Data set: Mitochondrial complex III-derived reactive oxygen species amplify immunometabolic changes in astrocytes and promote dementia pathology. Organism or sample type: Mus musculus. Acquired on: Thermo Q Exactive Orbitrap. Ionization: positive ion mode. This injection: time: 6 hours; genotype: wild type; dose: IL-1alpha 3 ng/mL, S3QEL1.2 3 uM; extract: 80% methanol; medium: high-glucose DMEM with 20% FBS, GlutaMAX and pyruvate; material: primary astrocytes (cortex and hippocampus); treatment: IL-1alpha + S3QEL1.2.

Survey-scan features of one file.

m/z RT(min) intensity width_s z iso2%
176.092 10.93 9.6e4 12 - -
163.053 10.93 9.0e4 13 - -
165.987 10.93 8.6e4 6 - -
492.081 10.93 8.5e4 7 - -
362.101 10.93 8.5e4 13 - -
427.150 10.93 8.0e4 6 - -
177.123 10.93 7.9e4 12 - -
126.066 10.93 7.9e4 13 - -
244.165 10.93 7.6e4 6 - -
233.061 10.95 4.5e5 9 - -
190.107 10.95 4.5e5 13 - -
338.104 10.95 4.0e5 8 - -
170.092 10.95 3.9e5 17 - -
146.165 10.95 3.3e5 19 - -
294.061 10.95 3.3e5 8 - -
103.086 10.95 2.7e5 17 - -
261.144 10.95 2.6e5 11 - -
147.112 10.95 2.5e5 15 - -
378.115 10.95 2.5e5 11 - -
381.078 10.95 2.4e5 12 - -
813.682 10.95 2.2e5 25 1 -
114.055 10.95 2.1e5 19 - -
150.058 10.95 2.0e5 15 - -
188.040 10.95 1.9e5 8 - -
762.592 10.95 1.9e5 14 - -
142.948 10.95 1.9e5 18 - -
255.043 10.95 1.7e5 12 - -
284.171 10.95 1.5e5 9 - -
360.085 10.95 1.5e5 7 - -
448.165 10.95 1.5e5 8 - -
115.086 10.95 1.4e5 12 - -
191.040 10.95 1.4e5 8 - -
277.038 10.95 1.3e5 6 - -
146.081 10.95 1.3e5 11 - -
263.073 10.95 1.3e5 9 - -
367.121 10.95 1.2e5 6 - -
382.068 10.95 9.9e4 7 - -
141.066 10.95 9.7e4 6 - -
276.166 10.95 9.2e4 8 - -
185.091 10.95 8.2e4 8 - -
118.050 10.95 4.5e4 19 - -
171.113 10.97 4.5e5 24 - -
185.032 10.97 4.1e5 13 - -
72.081 10.97 3.6e5 15 - -
274.088 10.97 3.6e5 8 - -
95.060 10.97 3.2e5 231 - -
130.086 10.97 2.7e5 24 - -
808.582 10.97 1.5e5 15 - -
84.081 10.97 1.5e5 27 - -
204.086 10.97 1.4e5 15 - -
133.097 10.97 1.4e5 7 - -
97.040 10.97 1.3e5 25 - -
179.092 10.97 1.3e5 38 - -
385.128 10.97 1.2e5 9 - -
568.183 10.97 1.1e5 9 - -
130.097 10.97 1.1e5 9 - -
758.567 10.97 1.1e5 8 - -
234.097 10.97 8.7e4 14 - -
82.052 10.97 8.1e4 11 - -
123.079 10.97 8.0e4 8 - -
296.070 10.97 7.7e4 6 - -
143.081 10.97 7.6e4 21 - -
145.097 10.97 6.8e4 8 - -
338.155 10.97 6.7e4 6 - -
836.612 10.97 5.5e4 13 - -
113.071 10.99 4.6e5 8 - -
234.076 10.99 3.2e5 12 - -
177.100 10.99 2.7e5 8 - -
160.075 10.99 2.5e5 7 - -
200.103 10.99 2.1e5 9 - -
220.081 10.99 2.0e5 10 - -
731.605 10.99 1.7e5 89 - -
178.058 10.99 1.7e5 9 - -
160.060 10.99 1.7e5 15 - -
276.047 10.99 1.3e5 6 - -
250.050 10.99 1.1e5 9 - -
229.067 10.99 1.1e5 13 - -
158.092 10.99 7.8e4 7 - -
167.081 10.99 5.6e4 12 - -
94.045 10.99 3.8e4 7 - -
340.027 11.01 4.7e5 6 - -
421.110 11.01 4.4e5 8 - -
199.144 11.01 3.3e5 14 - -
810.599 11.01 3.1e5 21 - -
290.084 11.01 3.0e5 10 - -
788.614 11.01 2.4e5 19 1 -
732.552 11.01 2.1e5 56 - -
782.567 11.01 1.9e5 17 1 -
443.093 11.01 1.6e5 6 - -
215.114 11.01 1.5e5 6 - -
256.092 11.01 1.4e5 8 - -
99.055 11.01 1.3e5 22 - -
416.127 11.01 1.1e5 5 - -
333.079 11.01 9.4e4 5 - -
426.047 11.01 8.2e4 5 - -
332.192 11.01 7.7e4 6 - -
548.170 11.01 7.6e4 13 - -
82.048 11.01 6.6e4 6 - -
786.599 11.03 2.2e5 20 - -
146.980 11.03 2.1e5 9 - -
443.139 11.03 2.0e5 5 - -
425.044 11.03 1.7e5 12 - -
514.177 11.03 1.6e5 7 - -
197.164 11.03 1.4e5 38 - -
352.111 11.03 1.4e5 6 - -
284.032 11.03 1.0e5 10 - -
809.587 11.03 8.4e4 8 - -
251.069 11.05 4.1e5 17 - -
381.150 11.05 3.3e5 7 - -
311.084 11.05 2.2e5 7 - -
304.031 11.05 1.8e5 8 - -
270.148 11.05 1.2e5 5 - -
410.179 11.05 1.2e5 5 - -
326.013 11.05 9.8e4 5 - -
492.194 11.05 8.8e4 8 - -
352.124 11.05 8.3e4 8 - -
477.126 11.05 7.0e4 6 - -
94.052 11.05 4.4e4 15 - -
359.168 11.07 5.0e5 8 - -
104.107 11.07 4.1e5 6 - -
107.070 11.07 2.3e5 422 - -
86.096 11.07 2.1e5 32 - -
487.098 11.07 1.6e5 8 - -
184.007 11.07 1.6e5 17 - -
308.579 11.07 8.6e4 5 - -
494.150 11.07 8.0e4 6 - -
297.588 11.09 3.5e5 7 - -
347.155 11.09 2.6e5 14 - -
339.142 11.09 1.8e5 11 - -
480.651 11.09 1.6e5 5 - -
578.226 11.09 1.2e5 4 - -
325.579 11.09 8.7e4 7 - -
184.124 11.09 8.1e4 13 - -
166.069 11.09 7.5e4 7 - -
184.057 11.11 4.0e5 11 - -
531.136 11.11 2.8e5 10 1 -
184.180 11.11 2.4e5 94 - -
184.052 11.11 2.2e5 11 - -
469.657 11.11 2.2e5 7 - -
307.101 11.11 2.0e5 19 - -
367.170 11.11 1.8e5 8 - -
943.648 11.11 1.6e5 12 - -
441.175 11.11 1.1e5 7 - -
184.031 11.11 9.8e4 14 - -
366.024 11.11 9.4e4 10 - -
71.073 11.11 8.9e4 14 - -
166.026 11.13 3.1e5 18 - -
572.187 11.13 1.6e5 8 - -
181.162 11.13 3.8e4 8 - -
98.984 11.15 3.0e5 11 - -
91.783 11.15 2.1e5 11 - -
176.139 11.15 1.8e5 26 - -
335.579 11.15 1.3e5 6 - -
379.119 11.15 1.3e5 7 - -
208.075 11.15 1.1e5 31 - -
301.151 11.15 9.0e4 7 - -
473.150 11.15 5.6e4 10 - -
104.107 11.16 4.4e5 24 - -
696.204 11.16 2.7e5 12 1 -
535.121 11.16 1.7e5 14 - -
674.222 11.16 1.4e5 7 - -
459.184 11.16 9.1e4 11 - -
153.066 11.16 7.7e4 17 - -
718.184 11.16 4.7e4 11 - -
120.090 11.16 3.9e4 17 - -
120.048 11.16 3.4e4 14 - -
372.318 11.18 2.9e5 432 - -
84.044 11.18 1.8e5 5 - -
399.074 11.18 1.3e5 10 - -
542.658 11.18 9.8e4 5 - -
377.150 11.18 9.1e4 11 - -
429.101 11.18 9.1e4 6 - -
440.131 11.18 4.5e4 10 - -
433.113 11.20 3.3e5 14 - -
184.089 11.20 2.7e5 19 - -
140.011 11.20 1.9e5 18 - -
529.112 11.20 1.8e5 13 - -
269.105 11.20 1.1e5 7 - -
307.090 11.20 9.4e4 12 - -
108.044 11.20 3.5e4 10 - -
944.651 11.22 6.8e4 14 - -
202.180 11.24 3.3e5 418 - -
366.144 11.24 2.3e5 13 - -
218.113 11.24 1.5e5 15 - -
133.105 11.24 6.4e4 18 - -
158.096 11.24 6.0e4 19 - -
401.151 11.24 3.7e4 14 - -
798.239 11.26 2.6e5 8 1 -
307.083 11.26 2.6e5 12 - -
820.218 11.26 1.5e5 11 1 -
759.635 11.26 1.0e5 7 - -
463.125 11.26 9.1e4 7 - -
173.092 11.26 6.2e4 11 - -
312.091 11.26 3.3e4 10 - -
371.086 11.26 3.3e4 7 - -
489.195 11.28 3.2e5 12 - -
77.021 11.28 1.8e5 14 - -
386.112 11.28 1.6e5 11 - -
76.021 11.28 1.5e5 13 - -
789.617 11.28 1.2e5 13 - -
557.131 11.28 1.1e5 8 - -
809.587 11.28 8.1e4 7 - -
199.180 11.28 7.5e4 8 - -
142.032 11.28 7.5e4 12 - -
134.081 11.28 5.8e4 8 - -
120.055 11.28 5.4e4 20 - -
178.122 11.28 5.1e4 6 - -
233.059 11.30 3.5e5 14 - -
162.022 11.30 1.4e5 12 - -
450.157 11.30 1.4e5 10 - -
291.064 11.30 1.2e5 10 - -
124.059 11.30 1.0e5 380 - -
551.123 11.30 9.8e4 10 - -
139.050 11.30 7.5e4 378 - -
76.020 11.30 6.9e4 14 - -
275.110 11.30 6.4e4 7 - -
653.129 11.30 6.1e4 7 - -
203.183 11.30 5.6e4 12 - -
122.060 11.30 3.3e4 7 - -
308.072 11.32 4.7e5 14 - -
519.178 11.32 2.4e5 15 1 -
308.114 11.32 1.8e5 15 - -
511.177 11.32 1.4e5 12 - -
308.062 11.32 1.0e5 12 - -
330.064 11.32 9.9e4 7 - -
288.118 11.32 9.5e4 13 - -
922.255 11.32 9.4e4 8 - -
115.095 11.32 9.2e4 23 - -
308.056 11.32 6.7e4 6 - -
263.160 11.32 6.2e4 7 - -
255.097 11.32 5.3e4 10 - -
613.212 11.34 3.5e5 12 1 -
326.107 11.34 2.5e5 11 - -
659.139 11.34 1.9e5 11 - -
518.129 11.34 1.8e5 12 - -
265.111 11.34 1.4e5 10 - -
334.124 11.34 1.1e5 12 - -
258.662 11.34 7.4e4 10 - -
80.049 11.34 7.1e4 113 - -
636.197 11.34 5.7e4 7 - -
815.691 11.34 5.2e4 13 - -
194.117 11.36 2.4e5 408 - -
326.126 11.36 7.8e4 12 - -
303.177 11.36 7.6e4 11 - -
124.024 11.36 7.6e4 18 - -
157.060 11.36 7.4e4 8 - -
142.086 11.36 4.7e4 24 - -
230.139 11.36 4.6e4 13 - -
175.082 11.38 1.9e5 15 - -
237.196 11.38 8.0e4 377 - -
386.068 11.38 7.8e4 13 - -
153.050 11.38 6.6e4 63 - -
220.081 11.38 5.2e4 12 - -
168.066 11.38 4.4e4 13 - -
556.191 11.40 2.3e5 10 1 -
344.085 11.40 1.9e5 13 - -
635.195 11.40 1.7e5 12 - -
432.173 11.40 1.2e5 10 - -
177.087 11.40 1.2e5 13 - -
353.107 11.40 1.0e5 12 - -
366.096 11.40 8.0e4 15 - -
578.173 11.40 6.6e4 8 - -
477.113 11.42 2.3e5 11 - -
340.028 11.42 1.6e5 21 - -
768.121 11.42 1.4e5 14 - -
170.096 11.42 1.3e5 415 - -
454.155 11.42 1.3e5 8 - -
232.081 11.42 1.1e5 12 - -
131.047 11.42 1.1e5 13 - -
287.063 11.42 9.8e4 13 - -
733.555 11.42 9.3e4 41 - -
289.161 11.42 8.9e4 13 - -
758.567 11.42 7.9e4 17 - -
250.105 11.42 7.3e4 13 - -
149.080 11.42 6.8e4 18 - -
124.076 11.42 6.5e4 12 - -
166.107 11.42 5.9e4 12 - -
161.117 11.42 5.0e4 15 - -
282.118 11.44 4.3e5 13 1 -
352.054 11.44 3.0e5 24 - -
295.113 11.44 2.1e5 8 - -
189.087 11.44 1.9e5 13 - -
172.060 11.44 1.8e5 13 - -
471.140 11.44 1.1e5 11 - -
234.144 11.44 9.1e4 14 - -
345.105 11.44 7.9e4 5 - -
85.028 11.44 7.3e4 7 - -
252.082 11.44 6.9e4 14 - -
290.079 11.44 6.7e4 21 - -
293.071 11.44 6.6e4 5 - -
135.055 11.44 5.9e4 12 - -
265.103 11.44 5.7e4 12 - -
536.175 11.44 5.2e4 5 - -
418.130 11.44 3.2e4 6 - -
595.158 11.46 3.0e5 12 1 -
285.119 11.46 2.7e5 18 - -
131.034 11.46 2.7e5 12 - -
226.037 11.46 1.8e5 13 - -
206.048 11.46 1.7e5 10 - -
374.036 11.46 7.9e4 7 - -
230.051 11.46 7.8e4 7 - -
746.568 11.46 6.3e4 10 - -
260.074 11.46 6.0e4 18 - -
317.082 11.48 4.8e5 10 1 -
617.140 11.48 2.3e5 13 - -
275.171 11.48 1.6e5 15 - -
339.064 11.48 1.5e5 18 - -
493.123 11.48 1.3e5 15 - -
323.181 11.48 1.1e5 15 - -
332.094 11.48 7.8e4 6 - -
464.135 11.48 6.6e4 7 - -
75.031 11.48 3.5e4 13 - -
192.024 11.50 4.6e5 14 - -
162.068 11.50 4.5e5 10 - -
170.042 11.50 2.3e5 11 - -
304.100 11.50 2.0e5 12 - -
704.576 11.50 1.0e5 7 - -
768.552 11.50 9.0e4 35 - -
597.123 11.50 6.9e4 10 - -
425.043 11.50 6.7e4 7 - -
359.147 11.50 6.2e4 8 - -
218.150 11.50 5.7e4 11 - -
515.104 11.50 5.7e4 8 - -
290.170 11.52 2.2e5 13 - -
126.022 11.52 2.0e5 17 - -
270.064 11.52 1.8e5 14 - -
261.155 11.52 1.5e5 17 - -
331.110 11.52 1.4e5 8 - -
310.112 11.52 1.3e5 7 - -
274.212 11.52 1.2e5 20 - -
186.034 11.52 1.1e5 49 - -
156.070 11.52 8.4e4 45 - -
491.128 11.52 8.2e4 12 - -
639.121 11.52 8.1e4 11 - -
178.105 11.52 7.6e4 37 - -
326.030 11.52 6.9e4 11 - -
333.096 11.52 6.5e4 10 - -
736.574 11.52 6.1e4 66 - -
118.082 11.52 6.1e4 14 - -
166.047 11.52 5.5e4 8 - -
370.003 11.52 5.0e4 6 - -
194.084 11.54 4.8e5 29 - -
332.038 11.54 2.4e5 14 - -
365.104 11.54 2.2e5 16 - -
436.142 11.54 1.6e5 11 - -
279.154 11.54 1.5e5 23 - -
811.602 11.54 1.3e5 63 - -
157.074 11.54 1.3e5 48 - -
471.125 11.54 1.3e5 11 - -
168.032 11.54 1.1e5 11 - -
259.113 11.54 1.0e5 58 - -
180.086 11.54 1.0e5 13 - -
414.160 11.54 9.3e4 10 - -
165.113 11.54 9.2e4 19 - -
387.094 11.54 7.8e4 11 - -
111.092 11.54 7.6e4 23 - -
457.096 11.54 6.4e4 5 - -
730.236 11.54 6.4e4 12 - -
225.084 11.54 6.2e4 8 - -
169.133 11.54 6.1e4 68 - -
140.070 11.54 6.0e4 17 - -
493.107 11.54 5.8e4 7 - -
215.157 11.54 5.0e4 21 - -
618.143 11.54 4.5e4 10 - -
163.073 11.56 4.2e5 12 - -
331.098 11.56 4.0e5 10 - -
148.045 11.56 1.2e5 6 - -
296.106 11.56 1.1e5 20 - -
324.128 11.56 9.1e4 7 - -
353.080 11.56 8.6e4 10 - -
732.607 11.56 8.5e4 8 - -
367.123 11.56 7.9e4 11 - -
97.076 11.56 6.2e4 295 - -
274.068 11.56 6.1e4 7 - -
381.078 11.56 4.9e4 11 - -
112.076 11.56 4.7e4 26 - -
200.032 11.58 1.8e5 11 - -
169.058 11.58 1.6e5 19 - -
345.126 11.58 1.6e5 10 - -
323.144 11.58 1.5e5 11 - -
166.097 11.58 1.2e5 327 - -
373.163 11.58 1.1e5 11 - -
367.109 11.58 7.6e4 6 - -
353.093 11.58 7.1e4 14 - -
784.581 11.58 7.0e4 45 - -
172.116 11.58 6.3e4 6 - -
137.065 11.58 4.7e4 29 - -
345.114 11.60 2.8e5 8 1 -
489.114 11.60 1.6e5 13 - -
145.049 11.60 1.4e5 12 - -
145.062 11.60 7.6e4 10 - -
227.060 11.60 6.1e4 29 - -
167.081 11.60 5.9e4 152 - -
367.096 11.60 5.8e4 6 - -
774.598 11.60 5.8e4 10 - -
171.095 11.60 5.1e4 44 - -
158.096 11.60 4.8e4 282 - -
122.071 11.60 4.5e4 17 - -
511.096 11.60 3.9e4 7 - -
127.050 11.60 3.9e4 25 - -
